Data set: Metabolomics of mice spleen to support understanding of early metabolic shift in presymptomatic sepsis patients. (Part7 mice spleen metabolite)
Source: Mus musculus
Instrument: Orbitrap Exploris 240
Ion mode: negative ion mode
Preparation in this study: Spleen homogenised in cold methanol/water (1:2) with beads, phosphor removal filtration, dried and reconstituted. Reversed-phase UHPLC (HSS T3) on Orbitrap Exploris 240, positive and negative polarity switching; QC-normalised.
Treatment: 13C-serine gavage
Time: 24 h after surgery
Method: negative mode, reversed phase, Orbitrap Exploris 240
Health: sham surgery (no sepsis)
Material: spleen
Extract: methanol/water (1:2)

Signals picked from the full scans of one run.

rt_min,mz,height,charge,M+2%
3.95,123.902,1.7e5,-,-
3.97,102.934,8.5e4,-,-
4.00,294.110,3.6e4,-,-
4.02,286.081,1.3e5,-,-
4.02,275.044,1.1e5,-,-
4.02,353.060,9.2e4,-,-
4.02,399.065,6.5e4,-,-
4.02,380.224,6.1e4,-,-
4.02,606.944,5.8e4,1,-
4.02,265.015,4.4e4,-,-
4.02,277.041,3.8e4,-,-
4.03,187.109,1.5e5,1,-
4.03,444.011,7.0e4,1,-
4.03,331.078,6.8e4,-,-
4.03,284.066,6.2e4,-,-
4.03,241.083,5.3e4,-,-
4.06,129.936,2.3e5,-,-
4.06,123.902,1.8e5,-,-
4.06,197.808,7.3e4,-,-
4.06,141.912,6.2e4,-,-
4.06,122.894,5.7e4,-,-
4.07,119.907,5.1e4,-,-
4.10,102.933,7.4e4,-,-
4.11,656.715,1.3e5,-,-
4.12,179.936,1.6e5,-,-
4.13,163.941,2.2e5,-,-
4.13,133.907,1.2e5,-,-
4.13,125.899,6.8e4,-,-
4.13,237.930,4.5e4,-,-
4.15,233.931,1.8e5,-,-
4.15,303.913,1.1e5,-,-
4.15,117.936,4.2e4,-,-
4.17,292.000,6.6e4,-,-
4.17,106.944,4.7e4,-,-
4.18,596.882,1.7e5,1,9
4.18,681.971,1.2e5,1,-
4.18,349.868,1.1e5,1,13
4.18,404.109,1.0e5,-,-
4.18,392.945,9.5e4,-,-
4.18,146.931,6.8e4,-,-
4.18,387.943,6.2e4,-,-
4.18,256.948,6.1e4,-,-
4.18,299.007,6.0e4,-,-
4.18,538.876,5.9e4,-,-
4.18,363.107,5.5e4,-,-
4.18,130.087,4.1e4,-,-
4.18,274.023,4.1e4,-,-
4.18,486.043,4.0e4,-,-
4.18,709.966,3.9e4,-,-
4.18,257.957,3.9e4,-,-
4.18,248.023,3.8e4,-,-
4.19,428.086,2.7e5,1,-
4.19,445.188,2.6e5,1,-
4.19,350.070,2.6e5,1,32
4.19,220.991,2.4e5,-,-
4.19,358.103,2.3e5,1,-
4.19,284.026,2.1e5,1,9
4.19,143.935,1.8e5,-,-
4.19,273.015,1.4e5,-,-
4.19,266.978,1.3e5,-,-
4.19,559.181,1.0e5,-,-
4.19,287.987,9.4e4,-,-
4.19,421.948,9.3e4,-,-
4.19,103.920,9.3e4,-,-
4.19,852.300,9.2e4,-,-
4.19,255.960,8.9e4,-,-
4.19,377.089,8.7e4,-,-
4.19,306.080,8.2e4,-,-
4.19,377.151,6.7e4,-,-
4.19,608.121,6.6e4,1,-
4.19,222.988,6.4e4,-,-
4.19,373.076,6.4e4,-,-
4.19,87.925,6.3e4,-,-
4.19,396.076,5.8e4,-,-
4.19,229.025,5.4e4,-,-
4.19,523.032,5.3e4,-,-
4.19,314.114,4.9e4,-,-
4.19,333.976,4.9e4,-,-
4.19,317.021,4.8e4,-,-
4.19,507.037,4.7e4,-,-
4.19,431.954,4.6e4,-,-
4.19,423.095,4.6e4,-,-
4.19,246.056,4.4e4,-,-
4.19,579.880,4.4e4,-,-
4.19,219.983,4.1e4,-,-
4.19,419.082,4.0e4,-,-
4.19,519.038,3.8e4,-,-
4.19,230.012,3.8e4,-,-
4.19,472.097,3.5e4,-,-
4.20,254.952,1.1e5,-,-
4.20,89.941,6.4e4,-,-
4.20,232.028,5.9e4,-,-
4.20,344.005,5.7e4,-,-
4.20,464.063,5.0e4,-,-
4.20,290.929,4.4e4,-,-
4.20,403.087,4.4e4,-,-
4.20,288.995,4.2e4,-,-
4.20,423.948,3.8e4,-,-
4.20,143.952,3.6e4,-,-
4.21,389.003,1.6e5,-,-
4.21,332.968,9.2e4,-,-
4.21,187.861,7.8e4,-,-
4.21,213.918,7.3e4,-,-
4.21,219.081,6.8e4,-,-
4.21,317.998,4.9e4,-,-
4.21,292.926,4.3e4,-,-
4.23,160.842,2.1e5,-,-
4.23,126.881,1.6e5,-,-
4.23,136.910,1.6e5,-,-
4.23,128.878,1.1e5,-,-
4.23,172.868,9.5e4,-,-
4.23,158.908,8.8e4,-,-
4.23,162.893,8.2e4,-,-
4.23,164.836,6.8e4,-,-
4.23,235.076,5.7e4,-,-
4.23,138.907,5.4e4,-,-
4.23,160.893,5.2e4,-,-
4.23,159.894,5.1e4,-,-
4.23,307.969,4.7e4,-,-
4.23,203.889,4.6e4,-,-
4.24,180.900,1.7e5,-,-
4.24,116.929,1.6e5,-,-
4.24,170.871,1.4e5,-,-
4.24,326.830,7.8e4,-,-
4.24,183.848,6.6e4,-,-
4.24,182.897,6.2e4,-,-
4.24,344.866,6.1e4,-,-
4.24,656.715,5.9e4,1,-
4.24,197.890,5.6e4,-,-
4.24,153.900,5.3e4,-,-
4.24,248.887,5.2e4,-,-
4.24,193.877,5.0e4,-,-
4.24,238.858,4.9e4,-,-
4.24,92.920,4.8e4,-,-
4.24,156.895,4.7e4,-,-
4.24,169.907,4.3e4,-,-
4.24,143.884,4.0e4,-,-
4.24,185.845,3.8e4,-,-
4.24,263.866,3.8e4,-,-
4.24,210.884,3.5e4,-,-
4.25,226.901,6.5e4,-,-
4.25,252.916,6.2e4,-,-
4.25,362.041,4.4e4,-,-
4.26,217.119,2.6e5,-,-
4.26,234.927,5.8e4,-,-
4.28,274.973,1.6e5,-,-
4.28,234.956,1.3e5,-,-
4.28,279.954,1.2e5,-,-
4.28,130.051,1.1e5,-,-
4.28,264.945,1.1e5,-,-
4.28,380.886,8.9e4,1,23
4.28,325.959,7.1e4,-,-
4.28,302.942,5.6e4,-,-
4.28,397.889,5.1e4,-,-
4.28,310.950,4.7e4,-,-
4.28,426.892,4.5e4,-,-
4.28,136.028,4.0e4,-,-
4.28,266.942,3.6e4,-,-
4.29,303.913,1.2e5,-,-
4.29,248.904,1.0e5,-,-
4.29,275.919,6.0e4,-,-
4.29,300.921,4.1e4,-,-
4.31,286.189,1.6e5,-,-
4.31,257.914,9.5e4,-,-
4.32,217.083,5.1e4,-,-
4.32,808.419,4.3e4,-,-
4.33,229.874,2.3e5,-,-
4.33,231.871,9.0e4,-,-
4.33,255.822,6.0e4,-,-
4.33,265.851,5.0e4,-,-
4.33,242.887,4.5e4,-,-
4.34,161.850,1.3e5,-,-
4.34,163.847,1.2e5,-,-
4.34,293.885,1.1e5,-,-
4.34,187.874,1.0e5,-,-
4.34,213.873,7.2e4,-,-
4.34,123.878,6.1e4,-,-
4.34,283.856,5.2e4,-,-
4.34,240.872,4.1e4,-,-
4.34,285.853,3.5e4,-,-
4.35,221.842,1.1e5,-,-
4.35,656.715,7.8e4,1,-
4.35,220.909,4.9e4,-,-
4.35,498.785,4.7e4,-,-
4.36,155.874,1.8e5,-,-
4.36,219.845,1.8e5,-,-
4.36,307.856,1.6e5,-,-
4.36,157.872,1.4e5,-,-
4.36,219.863,1.3e5,-,-
4.36,209.834,1.2e5,-,-
4.36,238.875,1.1e5,-,-
4.36,133.907,9.4e4,-,-
4.36,265.890,7.1e4,-,-
4.36,211.918,6.9e4,-,-
4.36,228.846,5.6e4,-,-
4.36,275.880,4.6e4,-,-
4.36,328.828,4.4e4,-,-
4.36,165.844,4.1e4,-,-
4.36,496.790,3.7e4,1,-
4.38,137.036,5.5e4,-,-
4.38,253.965,5.2e4,-,-
4.39,371.006,2.3e5,-,-
4.39,360.977,1.7e5,-,-
4.39,407.009,9.4e4,-,-
4.39,170.833,6.0e4,-,-
4.39,396.981,5.5e4,-,-
4.39,386.951,3.9e4,-,-
4.39,168.836,3.6e4,-,-
4.40,341.984,2.4e5,-,-
4.40,352.013,2.3e5,-,-
4.40,272.089,2.1e5,-,-
4.40,315.204,1.8e5,-,-
4.40,343.981,1.4e5,-,-
4.40,317.044,1.2e5,-,-
4.40,354.010,7.5e4,-,-
4.40,362.012,5.8e4,-,-
4.40,244.130,5.3e4,-,-
4.40,143.952,5.2e4,-,-
4.41,267.099,2.6e5,-,-
4.41,187.109,1.9e5,-,-
4.41,315.968,1.5e5,-,-
4.41,305.939,1.5e5,-,-
4.41,483.928,1.2e5,-,-
4.41,461.065,1.1e5,-,-
4.41,343.995,1.1e5,-,-
4.41,331.112,9.7e4,-,-
4.41,307.016,9.0e4,-,-
4.41,425.922,8.9e4,-,-
4.41,370.994,7.2e4,-,-
4.41,319.045,6.9e4,-,-
4.41,220.129,6.0e4,-,-
4.41,175.942,5.0e4,-,-
4.41,299.919,5.0e4,-,-
4.41,345.214,4.8e4,-,-
4.41,185.947,4.7e4,-,-
4.41,367.000,3.8e4,-,-
4.41,328.946,3.7e4,-,-
4.42,582.280,2.1e5,1,-
4.42,314.960,7.1e4,-,-
4.42,437.922,4.4e4,-,-
4.43,381.189,1.2e5,-,-
4.43,360.965,4.2e4,-,-
4.43,350.937,3.5e4,-,-
4.44,205.065,2.7e5,-,-
4.44,708.381,1.5e5,2,-
4.44,349.988,7.4e4,-,-
4.46,653.317,1.8e5,1,-
4.46,326.830,1.0e5,1,-
4.46,231.099,6.9e4,-,-
4.46,258.916,5.3e4,-,-
4.46,213.088,4.6e4,-,-
4.46,172.830,3.9e4,-,-
4.47,197.902,2.2e5,-,-
4.47,170.871,1.8e5,-,-
4.47,364.003,1.4e5,-,-
4.47,267.146,1.2e5,-,-
4.47,136.863,1.2e5,-,-
4.47,353.974,9.8e4,-,-
4.47,123.902,8.9e4,-,-
4.47,343.946,7.3e4,-,-
4.47,303.914,7.2e4,-,-
4.47,223.902,6.4e4,-,-
4.47,217.083,6.2e4,-,-
4.47,316.036,6.0e4,-,-
4.47,306.008,5.7e4,-,-
4.47,345.942,4.5e4,-,-
4.48,199.899,8.2e4,-,-
4.48,153.913,7.3e4,-,-
4.48,163.847,7.1e4,-,-
4.48,153.900,6.9e4,-,-
4.48,275.919,4.1e4,-,-
4.49,316.163,2.1e5,-,-
4.50,464.263,2.8e5,1,-
4.50,346.056,2.2e5,1,-
4.50,665.064,1.7e5,1,35
4.50,664.057,7.1e4,-,-
4.50,191.020,6.5e4,-,-
4.50,764.989,4.2e4,-,-
4.51,339.838,9.4e4,-,-
4.51,210.885,4.8e4,-,-
4.51,264.953,3.5e4,-,-
4.52,193.944,1.3e5,-,-
4.52,203.973,1.1e5,-,-
4.52,219.009,1.1e5,-,-
4.52,247.094,9.6e4,-,-
4.52,250.911,6.0e4,-,-
4.52,192.936,5.8e4,-,-
4.52,260.940,5.5e4,-,-
4.52,231.899,5.5e4,-,-
4.52,235.938,5.4e4,-,-
4.52,305.921,5.1e4,-,-
4.52,212.882,4.1e4,-,-
4.52,195.941,3.9e4,-,-
4.52,315.950,3.9e4,-,-
4.52,287.916,3.6e4,-,-
4.52,393.893,3.6e4,-,-
4.53,207.837,2.0e5,-,-
4.53,205.840,1.9e5,-,-
4.53,373.209,1.7e5,-,-
4.53,387.225,4.8e4,-,-
4.56,296.956,2.6e5,-,-
4.56,248.925,2.0e5,-,-
4.56,313.959,1.9e5,-,-
4.56,250.922,1.6e5,-,-
4.56,286.928,1.4e5,-,-
4.56,108.020,1.0e5,-,-
4.56,303.930,9.1e4,-,-
4.56,211.918,6.8e4,-,-
4.56,278.896,6.5e4,-,-
4.56,337.960,6.0e4,-,-
4.56,152.024,5.3e4,-,-
4.57,276.899,1.0e5,-,-
4.57,288.120,5.4e4,-,-
4.57,318.938,4.9e4,-,-
4.57,286.141,4.4e4,-,-
4.58,611.316,4.2e4,-,-
4.59,308.125,1.2e5,-,-
4.59,362.051,4.5e4,-,-
4.60,200.056,2.7e5,-,-
4.60,540.043,2.5e5,-,-
4.60,576.020,2.3e5,-,-
4.60,281.114,2.1e5,1,-
4.60,403.904,1.8e5,-,-
4.60,405.901,1.7e5,-,-
4.60,407.052,1.5e5,-,-
4.60,302.045,1.4e5,-,-
4.60,113.989,1.4e5,1,-
4.60,488.918,1.2e5,-,-
4.60,383.990,1.1e5,-,-
4.60,331.036,1.0e5,-,-
4.60,332.958,8.7e4,-,-
4.60,111.020,8.6e4,-,-
4.60,375.960,8.5e4,-,-
4.60,390.933,7.8e4,-,-
4.60,371.920,7.7e4,-,-
4.60,110.025,7.1e4,-,-
4.60,385.989,7.1e4,-,-
4.60,455.972,7.0e4,-,-
4.60,437.967,6.7e4,-,-
4.60,487.909,6.4e4,-,-
4.60,365.932,6.3e4,-,-
4.60,187.109,5.5e4,-,-
4.60,407.898,5.2e4,-,-
4.60,356.000,4.8e4,-,-
4.60,153.030,4.4e4,-,-
4.60,112.991,4.1e4,-,-
4.60,376.057,3.9e4,-,-
4.60,400.962,3.9e4,-,-
4.60,311.050,3.8e4,-,-
4.61,336.060,1.5e5,-,-
4.61,427.939,5.4e4,-,-
4.61,445.943,5.0e4,-,-
4.61,366.028,4.8e4,-,-
4.62,275.089,2.3e5,-,-
4.63,353.974,4.3e4,-,-
4.65,276.102,9.4e4,-,-
4.65,436.093,6.8e4,-,-
4.66,345.039,1.4e5,-,-
4.66,344.031,1.4e5,-,-
4.66,349.868,1.1e5,-,-
4.66,259.094,1.0e5,-,-
4.66,302.136,9.5e4,-,-
4.66,371.976,4.0e4,-,-
4.67,286.888,6.3e4,-,-
4.67,260.940,6.0e4,-,-
4.67,288.885,5.3e4,-,-
4.67,250.911,4.9e4,-,-
4.68,403.068,7.6e4,-,-
4.68,393.040,5.3e4,-,-
4.68,358.070,4.2e4,-,-
4.69,652.343,2.1e5,-,-
4.69,136.863,1.2e5,-,-
4.69,765.894,1.1e5,2,-
4.69,404.205,5.2e4,-,-
4.70,419.990,2.1e5,-,-
4.70,464.988,1.5e5,-,-
4.70,444.930,1.2e5,-,-
4.70,454.959,1.1e5,-,-
4.70,565.921,1.0e5,-,-
4.70,446.927,7.3e4,-,-
4.70,245.060,7.3e4,-,-
4.70,263.071,7.1e4,-,-
4.70,250.884,3.7e4,-,-
4.71,201.088,8.1e4,-,-
4.71,247.962,6.7e4,-,-
4.72,161.046,1.1e5,-,-
4.72,408.202,8.2e4,-,-
4.72,372.225,7.4e4,-,-
4.72,418.231,7.1e4,-,-
4.72,538.022,4.6e4,-,-
4.72,340.199,4.2e4,-,-
4.72,816.436,4.0e4,-,-
4.73,187.109,1.8e5,-,-
4.73,437.089,1.1e5,-,-
4.73,392.092,8.9e4,-,-
4.73,331.060,8.5e4,-,-
4.73,427.060,8.1e4,-,-
4.73,330.052,8.0e4,-,-
4.75,249.091,1.2e5,-,-
4.75,138.907,9.5e4,-,-
